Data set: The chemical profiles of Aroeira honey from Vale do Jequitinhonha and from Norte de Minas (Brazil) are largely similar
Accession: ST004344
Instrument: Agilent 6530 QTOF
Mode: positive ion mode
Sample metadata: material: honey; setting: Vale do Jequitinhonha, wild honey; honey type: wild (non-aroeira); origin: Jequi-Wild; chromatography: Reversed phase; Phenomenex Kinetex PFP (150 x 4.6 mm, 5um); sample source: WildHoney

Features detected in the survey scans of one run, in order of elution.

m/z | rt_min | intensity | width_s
341.121 | 6.97 | 1.5e3 | 4
149.062 | 6.97 | 1.4e3 | 4
170.996 | 6.97 | 1.4e3 | 22
236.092 | 6.97 | 9.9e2 | 5
236.146 | 6.97 | 9.5e2 | 10
441.804 | 6.98 | 1.2e3 | 10
141.002 | 6.98 | 1.2e3 | 22
132.101 | 6.98 | 1.0e3 | 11
253.132 | 6.98 | 1.8e3 | 4
123.046 | 6.98 | 9.4e2 | 5
109.101 | 6.98 | 9.0e2 | 13
100.935 | 6.99 | 1.3e3 | 6
113.060 | 6.99 | 1.2e3 | 5
138.967 | 6.99 | 1.2e3 | 9
123.010 | 7.00 | 1.5e3 | 5
412.162 | 7.00 | 1.3e3 | 4
233.137 | 7.00 | 1.1e3 | 7
331.098 | 7.00 | 8.8e2 | 3
191.081 | 7.01 | 1.9e3 | 5
145.077 | 7.01 | 1.7e3 | 4
141.958 | 7.01 | 1.4e3 | 25
303.144 | 7.01 | 9.4e2 | 4
146.060 | 7.01 | 8.8e2 | 7
105.034 | 7.02 | 1.0e3 | 37
114.065 | 7.02 | 9.9e2 | 14
243.171 | 7.03 | 9.4e2 | 5
329.173 | 7.04 | 1.9e3 | 9
134.893 | 7.04 | 1.6e3 | 27
315.155 | 7.04 | 1.3e3 | 9
207.036 | 7.04 | 1.1e3 | 3
265.024 | 7.04 | 1.6e3 | 6
122.055 | 7.04 | 1.1e3 | 10
352.139 | 7.04 | 1.1e3 | 9
123.099 | 7.04 | 9.4e2 | 14
243.117 | 7.04 | 9.3e2 | 7
123.008 | 7.05 | 1.9e3 | 13
116.070 | 7.05 | 1.3e3 | 10
114.948 | 7.05 | 9.8e2 | 8
250.110 | 7.05 | 9.3e2 | 9
196.095 | 7.06 | 1.6e3 | 5
